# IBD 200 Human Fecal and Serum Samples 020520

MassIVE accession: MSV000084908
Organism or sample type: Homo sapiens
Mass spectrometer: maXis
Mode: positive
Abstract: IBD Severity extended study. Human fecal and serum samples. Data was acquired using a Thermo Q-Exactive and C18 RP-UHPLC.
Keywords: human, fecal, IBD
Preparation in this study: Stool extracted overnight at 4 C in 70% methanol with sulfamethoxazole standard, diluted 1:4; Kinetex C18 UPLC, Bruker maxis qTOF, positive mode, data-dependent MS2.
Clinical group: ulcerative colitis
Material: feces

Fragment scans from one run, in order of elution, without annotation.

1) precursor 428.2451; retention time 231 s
| m/z | rel. int. |
|---|---|
| 123.043 | 22 |
| 125.055 | 16 |
| 133.086 | 74 |
| 144.077 | 15 |
| 166.088 | 43 |
| 180.103 | 34 |
| 188.102 | 16 |
| 209.083 | 17 |
| 234.119 | 14 |
| 235.112 | 15 |
| 309.194 | 14 |
| 330.863 | 15 |
| 425.216 | 100 |
| 425.721 | 63 |
| 426.214 | 43 |

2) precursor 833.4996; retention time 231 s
| m/z | rel. int. |
|---|---|
| 209.082 | 59 |
| 211.094 | 51 |
| 212.099 | 48 |
| 232.101 | 39 |
| 455.173 | 47 |
| 644.012 | 100 |
| 645.011 | 43 |
| 830.440 | 68 |

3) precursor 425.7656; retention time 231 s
| m/z | rel. int. |
|---|---|
| 86.097 | 23 |
| 89.061 | 32 |
| 124.077 | 26 |
| 133.087 | 65 |
| 136.075 | 24 |
| 144.077 | 47 |
| 166.089 | 50 |
| 177.112 | 100 |
| 180.105 | 74 |
| 208.092 | 38 |
| 235.110 | 47 |
| 246.111 | 24 |
| 303.169 | 56 |
| 403.200 | 23 |
| 424.226 | 27 |

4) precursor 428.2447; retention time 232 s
| m/z | rel. int. |
|---|---|
| 89.059 | 46 |
| 133.088 | 25 |
| 166.088 | 41 |
| 177.113 | 23 |
| 180.104 | 19 |
| 205.038 | 21 |
| 235.108 | 45 |
| 285.262 | 19 |
| 317.148 | 19 |
| 425.221 | 100 |
| 425.719 | 55 |
| 426.217 | 54 |

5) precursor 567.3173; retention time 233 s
| m/z | rel. int. |
|---|---|
| 89.059 | 63 |
| 124.076 | 36 |
| 133.086 | 73 |
| 195.119 | 30 |
| 325.122 | 37 |
| 339.164 | 53 |
| 564.285 | 82 |
| 564.790 | 85 |
| 565.284 | 100 |

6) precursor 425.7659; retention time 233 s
| m/z | rel. int. |
|---|---|
| 89.060 | 100 |
| 133.084 | 66 |
| 144.078 | 69 |
| 180.102 | 49 |
| 208.092 | 70 |
| 303.173 | 69 |
| 375.965 | 35 |

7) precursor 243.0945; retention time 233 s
| m/z | rel. int. |
|---|---|
| 91.056 | 18 |
| 103.054 | 36 |
| 104.052 | 15 |
| 116.049 | 14 |
| 117.058 | 10 |
| 118.065 | 23 |
| 128.049 | 9 |
| 130.063 | 36 |
| 145.075 | 26 |
| 157.076 | 8 |
| 170.070 | 84 |
| 172.087 | 94 |
| 173.089 | 15 |
| 197.083 | 10 |
| 198.066 | 100 |
| 199.068 | 29 |
| 200.080 | 11 |
| 216.079 | 28 |

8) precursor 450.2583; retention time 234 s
| m/z | rel. int. |
|---|---|
| 89.061 | 24 |
| 133.086 | 39 |
| 144.076 | 27 |
| 166.086 | 26 |
| 177.110 | 32 |
| 188.099 | 27 |
| 221.142 | 21 |
| 247.020 | 17 |
| 262.107 | 18 |
| 274.109 | 18 |
| 291.092 | 16 |
| 293.019 | 24 |
| 308.114 | 31 |
| 310.126 | 17 |
| 328.142 | 22 |
| 331.166 | 16 |
| 447.235 | 100 |
| 447.742 | 43 |

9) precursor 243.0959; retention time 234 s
| m/z | rel. int. |
|---|---|
| 91.056 | 6 |
| 103.054 | 29 |
| 104.049 | 4 |
| 116.050 | 11 |
| 130.065 | 30 |
| 131.074 | 4 |
| 145.076 | 51 |
| 157.066 | 6 |
| 170.071 | 53 |
| 172.087 | 85 |
| 198.065 | 100 |
| 199.070 | 8 |
| 200.078 | 14 |
| 216.077 | 23 |

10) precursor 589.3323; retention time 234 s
| m/z | rel. int. |
|---|---|
| 89.062 | 53 |
| 133.086 | 62 |
| 137.059 | 19 |
| 177.113 | 21 |
| 263.134 | 21 |
| 292.001 | 22 |
| 437.240 | 23 |
| 450.240 | 20 |
| 586.050 | 20 |
| 586.300 | 54 |
| 586.804 | 100 |
| 587.305 | 54 |

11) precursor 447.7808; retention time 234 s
| m/z | rel. int. |
|---|---|
| 89.061 | 13 |
| 133.085 | 100 |
| 166.087 | 21 |
| 177.111 | 43 |
| 193.086 | 13 |
| 202.086 | 18 |
| 262.111 | 16 |
| 284.144 | 13 |
| 290.097 | 20 |
| 306.098 | 18 |
| 308.112 | 26 |
| 430.261 | 14 |
| 445.219 | 13 |
| 446.186 | 13 |

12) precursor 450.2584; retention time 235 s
| m/z | rel. int. |
|---|---|
| 86.095 | 25 |
| 89.058 | 46 |
| 124.076 | 25 |
| 133.085 | 100 |
| 140.015 | 28 |
| 154.096 | 27 |
| 166.090 | 50 |
| 177.109 | 38 |
| 191.116 | 98 |
| 219.108 | 66 |
| 220.116 | 28 |
| 231.166 | 41 |
| 308.122 | 56 |
| 447.231 | 27 |
| 447.259 | 28 |
| 447.737 | 62 |
| 448.173 | 31 |
| 448.229 | 26 |

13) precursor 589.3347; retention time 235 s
| m/z | rel. int. |
|---|---|
| 89.062 | 64 |
| 126.059 | 21 |
| 131.066 | 31 |
| 133.086 | 100 |
| 155.071 | 22 |
| 177.112 | 39 |
| 221.139 | 34 |
| 261.129 | 21 |
| 275.170 | 21 |
| 287.156 | 21 |
| 380.093 | 26 |
| 437.222 | 28 |
| 496.198 | 21 |
| 586.040 | 58 |
| 586.789 | 25 |
| 587.298 | 49 |
| 587.801 | 29 |

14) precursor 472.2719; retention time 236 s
| m/z | rel. int. |
|---|---|
| 70.065 | 11 |
| 89.060 | 5 |
| 120.082 | 4 |
| 133.085 | 12 |
| 144.075 | 5 |
| 166.090 | 5 |
| 178.113 | 5 |
| 180.104 | 3 |
| 210.115 | 4 |
| 219.151 | 10 |
| 229.155 | 100 |
| 230.157 | 11 |
| 265.163 | 7 |
| 347.157 | 4 |
| 469.248 | 21 |
| 469.752 | 11 |
| 470.253 | 8 |
| 470.745 | 6 |

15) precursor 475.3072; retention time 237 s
| m/z | rel. int. |
|---|---|
| 70.065 | 40 |
| 120.081 | 43 |
| 121.081 | 12 |
| 175.073 | 6 |
| 219.149 | 22 |
| 220.152 | 8 |
| 226.114 | 5 |
| 229.154 | 100 |
| 230.156 | 21 |
| 472.260 | 38 |
| 472.761 | 55 |
| 473.268 | 10 |

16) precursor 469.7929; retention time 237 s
| m/z | rel. int. |
|---|---|
| 89.059 | 100 |
| 133.085 | 61 |
| 138.091 | 27 |
| 144.075 | 35 |
| 166.091 | 72 |
| 182.086 | 25 |
| 254.042 | 28 |
| 456.198 | 26 |
| 467.182 | 28 |
| 467.277 | 30 |

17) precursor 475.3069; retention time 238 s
| m/z | rel. int. |
|---|---|
| 70.065 | 31 |
| 72.081 | 8 |
| 73.030 | 4 |
| 111.081 | 4 |
| 120.081 | 56 |
| 124.073 | 7 |
| 133.085 | 10 |
| 189.044 | 4 |
| 219.151 | 14 |
| 229.153 | 100 |
| 230.157 | 21 |
| 247.143 | 5 |
| 263.145 | 4 |
| 266.935 | 4 |
| 376.222 | 5 |
| 472.255 | 19 |
| 472.763 | 9 |
| 473.251 | 5 |

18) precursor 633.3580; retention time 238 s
| m/z | rel. int. |
|---|---|
| 89.059 | 60 |
| 133.082 | 24 |
| 239.144 | 17 |
| 283.149 | 25 |
| 287.152 | 26 |
| 305.149 | 17 |
| 327.196 | 20 |
| 437.230 | 16 |
| 481.269 | 18 |
| 525.297 | 18 |
| 591.195 | 18 |
| 630.327 | 70 |
| 630.830 | 100 |
| 631.358 | 22 |

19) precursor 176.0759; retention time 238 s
| m/z | rel. int. |
|---|---|
| 55.007 | 4 |
| 77.038 | 13 |
| 95.050 | 3 |
| 103.054 | 47 |
| 105.044 | 9 |
| 129.058 | 3 |
| 130.065 | 100 |
| 131.070 | 7 |

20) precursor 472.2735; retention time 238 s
| m/z | rel. int. |
|---|---|
| 70.065 | 15 |
| 89.059 | 28 |
| 102.068 | 8 |
| 117.090 | 4 |
| 120.080 | 19 |
| 124.076 | 8 |
| 131.072 | 4 |
| 133.087 | 28 |
| 144.077 | 12 |
| 155.100 | 6 |
| 175.094 | 5 |
| 219.149 | 28 |
| 229.155 | 100 |
| 230.159 | 10 |
| 247.144 | 4 |
| 469.746 | 7 |
| 470.241 | 7 |
| 470.738 | 5 |

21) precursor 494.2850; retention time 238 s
| m/z | rel. int. |
|---|---|
| 89.061 | 47 |
| 133.086 | 64 |
| 137.057 | 18 |
| 144.079 | 53 |
| 166.088 | 69 |
| 177.111 | 20 |
| 206.078 | 50 |
| 210.114 | 25 |
| 265.176 | 24 |
| 491.256 | 100 |
| 491.759 | 56 |
| 492.258 | 65 |

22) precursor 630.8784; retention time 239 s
| m/z | rel. int. |
|---|---|
| 89.061 | 57 |
| 127.075 | 22 |
| 131.068 | 29 |
| 133.086 | 100 |
| 177.110 | 42 |
| 199.094 | 26 |
| 210.118 | 27 |
| 243.129 | 33 |
| 269.149 | 22 |
| 331.175 | 29 |
| 534.022 | 21 |

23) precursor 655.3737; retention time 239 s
| m/z | rel. int. |
|---|---|
| 89.059 | 47 |
| 133.085 | 44 |
| 175.094 | 13 |
| 177.111 | 18 |
| 217.107 | 13 |
| 287.143 | 12 |
| 305.161 | 16 |
| 331.169 | 19 |
| 371.172 | 14 |
| 375.191 | 14 |
| 393.197 | 16 |
| 437.238 | 13 |
| 644.355 | 12 |
| 652.343 | 100 |
| 652.847 | 46 |
| 653.271 | 12 |
| 653.339 | 22 |
| 653.849 | 28 |

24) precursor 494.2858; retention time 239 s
| m/z | rel. int. |
|---|---|
| 89.060 | 40 |
| 133.087 | 33 |
| 144.077 | 49 |
| 177.113 | 58 |
| 206.079 | 47 |
| 297.151 | 32 |
| 491.263 | 100 |

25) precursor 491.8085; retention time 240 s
| m/z | rel. int. |
|---|---|
| 86.096 | 40 |
| 89.060 | 97 |
| 102.069 | 43 |
| 133.086 | 100 |
| 177.112 | 51 |
| 210.120 | 30 |
| 306.039 | 39 |
| 309.058 | 34 |
| 419.810 | 29 |

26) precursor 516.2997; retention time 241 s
| m/z | rel. int. |
|---|---|
| 89.060 | 54 |
| 133.086 | 100 |
| 144.076 | 47 |
| 152.083 | 21 |
| 166.089 | 38 |
| 210.111 | 21 |
| 215.139 | 20 |
| 232.055 | 19 |
| 333.941 | 19 |
| 433.160 | 24 |
| 513.267 | 56 |
| 513.773 | 63 |
| 514.211 | 52 |
| 514.279 | 61 |

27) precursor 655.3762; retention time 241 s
| m/z | rel. int. |
|---|---|
| 87.043 | 14 |
| 89.059 | 69 |
| 131.069 | 26 |
| 133.085 | 100 |
| 177.111 | 63 |
| 241.135 | 16 |
| 243.115 | 15 |
| 265.166 | 19 |
| 287.149 | 38 |
| 371.233 | 17 |
| 375.192 | 21 |
| 475.412 | 14 |
| 644.377 | 16 |
| 644.868 | 14 |
| 652.344 | 72 |
| 652.853 | 52 |

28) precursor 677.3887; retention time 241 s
| m/z | rel. int. |
|---|---|
| 89.057 | 36 |
| 133.086 | 47 |
| 177.110 | 40 |
| 180.102 | 18 |
| 221.138 | 30 |
| 305.158 | 26 |
| 349.186 | 21 |
| 350.182 | 19 |
| 416.253 | 21 |
| 437.240 | 23 |
| 482.279 | 21 |
| 496.513 | 18 |
| 666.869 | 24 |
| 674.352 | 81 |
| 674.859 | 100 |
| 675.373 | 22 |

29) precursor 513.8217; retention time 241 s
| m/z | rel. int. |
|---|---|
| 89.060 | 75 |
| 133.085 | 62 |
| 144.078 | 100 |
| 166.094 | 61 |
| 177.107 | 36 |
| 437.106 | 29 |
| 438.176 | 31 |
| 497.185 | 53 |

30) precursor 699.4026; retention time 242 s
| m/z | rel. int. |
|---|---|
| 89.060 | 100 |
| 133.085 | 73 |
| 155.068 | 23 |
| 177.113 | 30 |
| 195.126 | 22 |
| 221.136 | 30 |
| 243.124 | 17 |
| 401.197 | 18 |
| 415.251 | 17 |
| 437.234 | 17 |
| 613.327 | 21 |
| 644.016 | 54 |
| 688.392 | 35 |
| 689.385 | 27 |
| 696.368 | 26 |
| 696.871 | 59 |
| 697.365 | 31 |
| 697.883 | 23 |
